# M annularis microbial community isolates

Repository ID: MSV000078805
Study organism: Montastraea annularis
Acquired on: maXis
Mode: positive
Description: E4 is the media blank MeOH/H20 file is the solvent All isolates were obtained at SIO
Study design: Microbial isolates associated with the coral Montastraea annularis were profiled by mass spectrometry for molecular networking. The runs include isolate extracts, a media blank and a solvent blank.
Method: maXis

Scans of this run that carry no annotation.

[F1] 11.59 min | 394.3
159.0|45  160.4|30  161.1|39  222.9|37  227.0|26  242.9|30  262.9|35  263.1|43  266.0|26  273.2|30  304.4|38  307.4|47  322.3|31  379.2|28  391.2|37  394.2|45  394.3|33  394.3|100

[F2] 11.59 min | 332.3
98.5|8  107.2|45  130.0|65  240.3|33  266.0|67  267.9|37  298.5|49  301.2|20  330.2|24  330.3|33  332.2|31  332.3|34  332.3|100

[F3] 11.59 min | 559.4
220.9|58  222.9|55  227.0|52  244.9|50  322.9|47  362.9|55  444.9|72  450.8|46  466.9|98  485.1|53  512.5|48  513.4|50  555.8|62  555.9|47  556.7|50  557.4|64  559.4|100  559.5|50

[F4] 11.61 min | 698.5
159.0|44  227.0|100  287.2|30  359.9|31  398.3|31  408.7|34  420.2|31  430.9|61  452.8|32  519.8|31  540.8|31  558.8|34  615.3|31  626.8|37  628.8|34  644.8|44  698.5|65  698.5|40

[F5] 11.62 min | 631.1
159.0|24  180.3|25  203.0|25  218.3|23  227.0|100  233.0|33  357.1|22  365.8|25  402.9|26  430.9|34  565.9|24  599.4|23  599.9|26  627.5|25  627.6|23  628.4|26  629.5|33  631.1|69

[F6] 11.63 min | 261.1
140.4|15  146.4|5  163.9|2  194.1|18  261.1|100

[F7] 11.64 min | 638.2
97.9|41  227.0|75  228.0|40  244.9|45  283.3|47  361.3|47  362.9|100  430.9|72  431.9|43  457.1|42  460.8|49  546.8|43  568.8|46  594.8|45  620.8|47  635.1|44  636.1|63  638.2|53

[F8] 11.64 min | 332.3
130.0|27  160.8|13  198.0|22  199.4|14  212.2|9  240.3|9  241.3|13  242.3|14  264.9|9  266.0|20  266.1|12  314.1|18  332.3|100

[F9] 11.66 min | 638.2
130.0|63  159.0|94  167.8|49  227.0|81  277.2|47  294.9|79  311.3|49  346.9|50  367.2|41  371.2|44  430.9|100  448.8|44  505.9|45  567.9|46  596.8|64  635.1|91  636.1|72  638.2|90

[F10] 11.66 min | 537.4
184.1|26  198.0|30  207.1|24  244.9|22  249.9|19  265.8|27  266.0|20  270.0|23  334.0|20  372.2|35  401.9|19  453.8|20  470.3|19  475.9|20  532.4|27  534.4|20  535.3|23  537.4|100

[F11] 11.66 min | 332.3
102.6|45  130.0|18  144.1|32  158.9|28  159.0|29  198.0|31  200.0|4  200.1|28  240.3|13  247.4|23  264.9|21  266.0|53  267.0|32  269.8|20  318.2|22  330.1|23  332.3|100

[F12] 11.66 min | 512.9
131.0|32  159.0|36  175.0|38  176.0|38  176.0|32  226.9|65  243.9|100  292.2|42  311.0|57  413.3|30  447.9|30  448.8|34  465.1|29  469.4|32  487.3|34  508.7|52  510.3|100  511.3|82

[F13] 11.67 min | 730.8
159.0|50  172.8|57  185.1|50  226.9|46  255.1|42  420.9|47  430.8|42  455.1|44  473.2|44  558.8|50  610.8|58  643.3|42  683.8|47  683.8|46  687.8|44  695.6|67  726.5|42  727.5|100

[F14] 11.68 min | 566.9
159.0|73  227.0|100  266.0|21  294.9|20  295.9|21  329.2|22  357.2|30  359.9|20  362.4|19  362.9|83  411.3|20  423.9|21  430.9|73  439.8|20  525.8|21  532.4|19  563.3|23  565.1|21

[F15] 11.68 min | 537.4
130.0|34  172.0|26  184.9|28  221.2|23  227.0|28  262.9|26  266.0|53  322.0|26  322.9|24  339.0|26  359.2|23  426.8|24  427.2|24  464.0|24  504.3|35  533.8|24  537.4|100  537.5|33

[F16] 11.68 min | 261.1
160.1|14  180.3|11  188.8|13  221.5|10  248.1|7  258.1|19  258.5|2  259.1|10  259.2|10  261.1|100  261.2|9

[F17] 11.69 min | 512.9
108.9|65  146.4|77  159.0|58  167.0|62  176.0|55  181.1|57  226.9|100  242.0|65  242.9|89  243.9|70  294.9|57  316.8|59  341.8|64  378.9|55  379.9|68  471.8|64  495.9|57  510.9|59

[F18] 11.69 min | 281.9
134.1|62  215.0|88  282.1|33  282.2|88  282.2|100  282.3|88

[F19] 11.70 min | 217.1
119.1|15  127.9|3  160.1|18  172.1|23  173.1|20  200.1|17  208.1|24  215.1|17  217.1|100  217.1|27

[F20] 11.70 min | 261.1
100.1|17  142.1|14  183.9|19  185.4|14  189.1|15  195.7|13  204.2|13  247.1|10  248.1|12  259.1|16  261.1|100  261.2|43

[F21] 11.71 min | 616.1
159.0|56  221.1|58  226.9|49  239.1|60  241.0|67  347.9|55  357.1|82  359.1|49  410.8|46  431.8|54  483.9|48  499.8|61  558.5|55  584.9|58  613.2|71  613.4|51  613.8|47  616.2|100

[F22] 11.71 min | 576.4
100.9|60  172.7|59  240.9|57  284.8|44  308.9|100  310.2|44  322.9|44  379.1|51  425.2|43  432.8|46  466.9|63  527.4|44  540.5|51  573.4|59  573.5|56  574.1|51  574.4|65  576.4|97

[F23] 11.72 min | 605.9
138.7|50  159.0|54  239.1|49  266.0|54  267.0|48  285.0|79  298.3|50  339.0|49  355.1|69  361.7|61  401.9|89  444.8|45  469.9|45  519.1|57  519.3|51  537.9|46  541.4|52  603.4|100

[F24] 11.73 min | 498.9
159.0|47  192.1|18  227.0|100  228.0|14  229.4|12  242.1|13  269.1|13  286.0|18  294.9|15  362.9|40  363.0|11  364.9|15  412.9|17  430.9|11  449.9|18  455.3|12  496.3|14  497.3|16

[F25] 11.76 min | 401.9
130.0|38  150.1|38  198.0|20  227.0|14  248.0|21  266.0|100  266.0|19  278.9|32  291.9|29  291.9|22  319.9|4  335.0|26  356.4|34  362.9|21  377.3|12  378.4|21  399.2|29  399.3|26

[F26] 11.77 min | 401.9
95.8|31  130.0|32  168.5|24  226.9|22  260.1|27  266.0|100  266.0|28  267.0|21  283.3|27  297.1|22  308.2|32  337.8|29  355.1|26  359.9|32  362.3|27  399.2|25  400.3|30  400.3|27

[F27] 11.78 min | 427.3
107.1|26  110.4|28  144.1|33  151.7|35  159.0|63  196.0|36  206.3|31  217.5|36  227.0|100  359.2|30  362.9|34  363.0|29  371.2|56  380.8|28  385.2|29  387.2|38  425.4|31  427.3|89

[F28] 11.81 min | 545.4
162.9|26  184.9|27  222.9|33  246.8|26  274.9|41  336.1|25  344.1|24  345.8|29  406.0|27  430.9|25  436.2|24  481.3|30  542.4|30  542.8|29  543.4|50  543.5|24  545.4|100  545.4|58

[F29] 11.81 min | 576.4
130.2|29  199.0|27  259.1|21  330.9|23  364.9|22  373.2|22  375.6|22  438.8|29  447.9|25  466.9|34  488.8|21  492.7|23  505.4|23  521.8|23  540.3|26  573.4|34  576.4|100  576.4|33

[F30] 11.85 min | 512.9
108.0|49  130.0|64  216.9|70  227.0|100  243.9|62  262.9|56  310.9|51  341.8|52  343.1|53  379.9|57  383.8|59  422.1|55  454.8|50  465.4|59  485.5|74  510.3|77  510.8|57  511.3|56

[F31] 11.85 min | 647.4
153.6|29  159.0|29  233.2|28  266.0|30  378.9|25  379.9|27  394.6|26  402.8|29  430.9|41  498.1|25  534.9|26  595.8|31  607.4|25  617.8|34  644.9|40  645.4|26  645.5|41  647.4|100

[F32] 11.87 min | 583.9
159.0|54  163.1|62  182.3|61  227.0|100  240.9|52  243.9|76  311.1|55  311.9|52  330.9|67  349.9|51  378.9|59  379.9|51  382.8|51  430.9|95  447.9|84  466.9|71  492.8|56  519.3|55

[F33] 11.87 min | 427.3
144.1|18  159.0|31  226.6|16  226.7|20  226.9|16  227.0|100  227.0|18  279.1|20  311.3|16  322.1|18  362.9|19  378.5|20  414.2|18  424.3|22  425.3|17  425.4|17  425.6|21  427.3|40

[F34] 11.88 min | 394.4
134.1|46  159.0|30  222.9|20  226.9|48  256.3|5  256.5|8  265.0|35  293.3|23  322.3|19  324.9|28  329.2|21  334.3|32  360.9|21  384.6|37  392.2|19  394.2|23  394.4|100  394.6|14

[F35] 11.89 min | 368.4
141.5|9  185.9|11  198.0|11  203.0|9  253.0|6  257.9|9  281.3|8  301.2|7  303.0|12  311.1|8  323.2|8  324.3|5  363.3|5  366.2|7  366.4|5  368.2|6  368.3|9  368.4|100

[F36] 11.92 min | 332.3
130.0|42  135.1|18  159.7|29  161.6|17  169.7|27  198.0|52  200.1|26  226.0|27  227.9|11  241.3|23  254.9|29  291.1|30  302.1|28  332.1|18  332.2|20  332.3|100  332.4|20

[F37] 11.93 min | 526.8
192.1|56  198.0|48  214.8|58  226.9|100  240.9|52  262.9|59  294.9|64  305.1|52  320.9|75  362.9|58  415.9|56  461.4|59  497.3|56  507.2|74  523.6|93  524.3|84  525.3|94  526.8|100

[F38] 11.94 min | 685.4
112.0|40  131.0|42  227.0|59  311.3|36  331.2|37  447.9|34  515.7|37  594.8|44  595.9|31  622.8|46  637.8|34  654.6|37  682.6|34  683.2|34  683.4|48  683.9|46  685.4|100  685.5|35

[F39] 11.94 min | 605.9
130.0|79  184.9|37  198.0|59  226.9|59  244.0|37  254.2|39  269.0|39  362.9|53  376.9|43  401.9|46  402.0|37  402.9|37  469.9|92  470.9|50  492.8|47  540.9|40  570.5|40  603.4|100

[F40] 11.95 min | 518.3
110.0|38  130.0|51  159.0|51  216.9|48  227.0|48  242.9|38  243.9|52  249.1|36  357.6|37  359.2|40  367.1|42  384.1|41  407.9|52  515.4|100  515.4|38  516.3|47  516.4|49  518.3|88

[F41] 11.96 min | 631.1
159.0|61  224.9|25  226.9|100  252.7|25  320.0|35  362.9|92  413.3|30  414.7|32  416.2|24  430.9|29  498.9|60  566.9|27  598.9|31  627.4|24  628.9|24  629.0|33  629.6|47  631.1|74

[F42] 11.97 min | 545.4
188.0|36  208.9|38  225.6|38  226.9|42  243.2|42  244.0|57  278.9|36  303.8|45  341.1|37  366.8|38  441.4|38  477.4|45  483.8|37  510.3|42  512.3|48  543.4|59  545.4|100  545.4|60

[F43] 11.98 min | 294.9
119.1|11  134.1|16  156.1|16  159.0|100  159.7|8  177.0|11  227.0|81  228.0|11  229.6|5  230.8|14  261.2|9  267.2|12  277.1|9  282.1|9  291.2|11  293.3|7  295.2|6  295.2|10

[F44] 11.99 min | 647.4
159.0|54  184.9|30  226.9|83  269.0|32  362.9|68  401.1|32  420.9|32  446.4|34  446.9|54  462.2|30  534.8|42  560.8|32  597.8|32  602.4|36  643.5|30  644.4|34  645.4|36  647.4|100

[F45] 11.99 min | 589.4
109.0|34  216.9|45  227.0|31  238.9|34  283.9|43  302.9|42  352.9|33  362.9|31  384.1|34  409.9|35  457.3|34  458.8|32  525.3|35  571.0|64  587.3|32  587.4|100  589.4|80  589.4|62

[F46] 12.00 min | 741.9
146.1|36  148.0|38  266.0|32  320.9|55  469.9|100  474.9|33  538.0|32  538.9|34  566.9|36  631.4|36  651.3|33  663.8|34  666.7|41  681.1|34  687.8|34  694.8|36  703.0|38  710.3|33

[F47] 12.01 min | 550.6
130.0|23  216.0|21  240.9|18  244.0|18  276.0|22  281.9|22  298.4|22  347.9|18  381.1|19  435.9|18  482.2|22  508.4|18  519.3|19  543.4|19  548.3|45  550.6|100  550.7|18  550.8|17

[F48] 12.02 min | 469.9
116.1|38  215.1|40  216.3|28  265.2|31  266.0|100  269.0|26  325.6|28  335.9|31  362.9|27  453.3|30  466.8|40  467.3|94  467.4|42  467.4|28  467.8|50  468.3|33  468.3|27  470.3|31

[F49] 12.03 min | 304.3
116.8|20  130.0|20  132.3|20  134.5|19  145.0|10  163.6|23  175.0|17  212.2|25  246.9|13  264.5|20  267.0|18  280.0|13  302.1|16  302.1|22  302.4|19  304.1|17  304.3|100  304.4|11

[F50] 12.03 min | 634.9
130.0|23  157.2|17  159.0|71  227.0|83  295.9|29  362.9|100  363.9|41  430.9|51  431.9|17  498.9|26  528.8|25  544.8|20  546.8|17  632.1|34  632.3|17  632.4|19  633.1|23  634.5|23

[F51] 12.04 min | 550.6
130.0|19  162.9|23  221.2|16  226.9|33  280.9|17  299.4|22  329.7|30  382.2|16  382.8|17  385.2|19  387.9|15  418.9|19  492.0|22  547.4|15  548.3|24  548.4|17  548.8|39  550.6|100

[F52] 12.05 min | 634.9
132.4|17  157.8|17  159.0|55  160.0|15  227.0|78  362.9|100  401.9|15  430.9|22  469.9|16  472.5|13  479.1|18  479.4|15  480.9|16  498.9|26  632.1|25  632.2|15  632.5|17  633.1|13

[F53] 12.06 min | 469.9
130.0|40  133.0|29  159.0|31  172.1|26  195.1|28  201.0|35  203.2|27  227.0|27  259.1|24  266.0|100  267.0|24  299.2|28  316.8|29  337.2|26  363.9|31  393.2|26  396.7|33  470.3|29

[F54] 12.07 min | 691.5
159.0|31  174.9|45  209.0|31  209.1|30  216.9|31  233.1|33  266.0|30  269.0|39  352.9|37  430.9|41  447.9|35  490.9|32  556.0|31  657.4|31  671.7|30  689.5|59  691.5|100  691.5|30

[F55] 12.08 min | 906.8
138.1|32  227.0|100  266.0|38  283.0|41  403.9|34  449.1|38  509.8|35  541.7|33  702.9|34  746.7|33  747.3|36  820.1|34  827.4|41  830.7|33  837.3|35  838.2|39  840.8|42  856.7|35

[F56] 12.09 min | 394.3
134.1|30  135.0|27  159.0|22  164.1|27  240.9|27  255.1|36  255.9|22  306.2|25  308.7|21  313.4|27  322.3|33  349.9|22  365.9|25  367.3|25  392.3|20  394.1|22  394.3|100  394.4|20

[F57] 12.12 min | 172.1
97.6|39  143.1|53  145.1|45  149.0|44  157.1|45  159.1|44  160.1|41  161.0|40  170.1|62  171.8|34  172.1|100

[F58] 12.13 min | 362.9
118.1|12  159.0|91  188.1|13  193.0|11  193.1|12  207.0|10  226.1|13  227.0|100  245.2|12  268.3|13  278.9|10  288.8|12  361.1|14  361.2|10  361.2|13  363.1|12  363.2|10  363.2|15

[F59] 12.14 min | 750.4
159.0|40  186.1|46  372.8|44  387.4|40  413.0|45  484.8|52  494.3|42  494.4|40  580.8|57  657.0|45  667.5|43  696.4|43  709.4|86  710.4|100  711.4|70  713.4|53  748.0|57  750.5|74

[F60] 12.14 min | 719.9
156.3|39  226.9|100  233.2|38  242.9|46  301.7|44  362.9|82  398.9|46  494.3|37  515.9|37  583.1|47  583.9|38  597.5|45  645.3|44  654.8|38  673.1|51  675.3|40  717.5|41  719.6|59

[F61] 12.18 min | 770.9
159.0|40  227.0|100  247.7|25  273.2|25  323.0|27  333.4|27  362.9|35  378.3|26  382.8|26  430.9|58  566.9|40  634.8|28  634.9|26  635.8|26  675.7|32  693.8|25  701.8|27  715.3|28

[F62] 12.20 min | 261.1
166.9|15  203.1|12  231.1|9  231.8|6  248.1|13  259.1|18  259.2|12  259.2|15  259.4|4  259.5|17  261.1|100

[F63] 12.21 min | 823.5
118.8|50  226.9|45  401.9|43  414.5|45  502.9|47  516.9|50  560.8|41  579.7|42  580.8|50  599.7|55  620.1|49  658.7|41  685.4|100  686.4|54  690.9|41  715.5|41  765.8|42  823.5|64

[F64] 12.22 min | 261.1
98.7|5  104.6|3  111.2|14  124.1|10  147.1|18  216.2|31  242.9|22  246.1|19  247.2|27  259.1|15  259.1|21  259.1|19  261.1|100

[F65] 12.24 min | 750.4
175.0|33  191.1|33  199.0|30  230.9|30  343.1|34  352.8|31  461.3|35  488.8|34  572.8|32  611.0|32  635.8|33  685.4|100  686.5|89  709.4|81  710.4|43  710.4|50  711.4|48  712.4|51

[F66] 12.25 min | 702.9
96.7|18  130.0|15  159.0|40  227.0|67  266.0|15  362.9|31  401.9|15  425.8|17  430.9|100  431.9|36  473.9|19  495.3|30  498.9|24  499.9|15  535.2|15  579.0|15  625.3|16  663.4|23

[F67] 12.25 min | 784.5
111.0|28  122.0|30  122.1|100  159.0|30  176.0|30  179.0|27  216.9|28  227.0|77  229.0|27  448.9|29  467.7|27  494.8|28  512.9|30  513.9|27  529.7|28  583.9|36  686.2|28  693.3|28

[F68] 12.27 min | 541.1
130.0|20  135.0|16  191.0|16  221.1|20  227.0|18  266.0|18  268.0|18  313.3|18  339.0|18  364.9|19  365.1|21  396.9|17  403.2|17  485.4|18  539.4|21  540.9|20  541.1|100  541.3|24

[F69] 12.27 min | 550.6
126.4|17  159.0|19  162.9|17  176.0|24  227.0|26  227.3|19  288.2|19  298.3|21  418.9|17  460.9|17  465.2|15  487.2|15  488.8|18  517.8|15  544.4|16  548.3|15  548.8|37  550.6|100

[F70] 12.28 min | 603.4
130.0|31  132.1|27  159.0|33  216.9|27  221.0|29  226.8|46  236.3|31  401.9|63  409.0|36  409.9|36  470.0|33  536.8|38  543.8|31  553.0|29  581.4|27  601.3|37  601.5|38  603.4|100

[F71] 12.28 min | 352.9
185.4|36  199.0|39  216.9|100  218.9|46  226.9|97  239.2|22  315.1|47  350.2|36  351.2|31  353.2|51

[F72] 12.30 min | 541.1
227.0|65  267.0|35  269.0|38  271.0|35  320.8|38  330.8|37  345.2|41  348.9|37  388.9|41  466.9|38  473.1|38  474.8|41  532.1|38  538.3|39  538.5|47  540.9|69  541.1|100  541.4|38

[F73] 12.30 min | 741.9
159.0|26  227.0|100  227.0|33  266.0|77  407.8|28  430.9|37  469.9|27  592.7|30  603.8|27  605.9|40  637.8|27  679.8|26  684.3|28  695.8|31  699.7|28  700.7|26  702.9|27  709.9|28

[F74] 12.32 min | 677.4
135.0|56  159.0|46  160.0|33  174.9|37  362.9|30  397.2|33  422.9|30  471.8|36  513.2|68  514.9|30  527.9|37  538.0|31  578.9|31  589.3|33  598.3|38  643.9|40  675.5|54  677.5|100
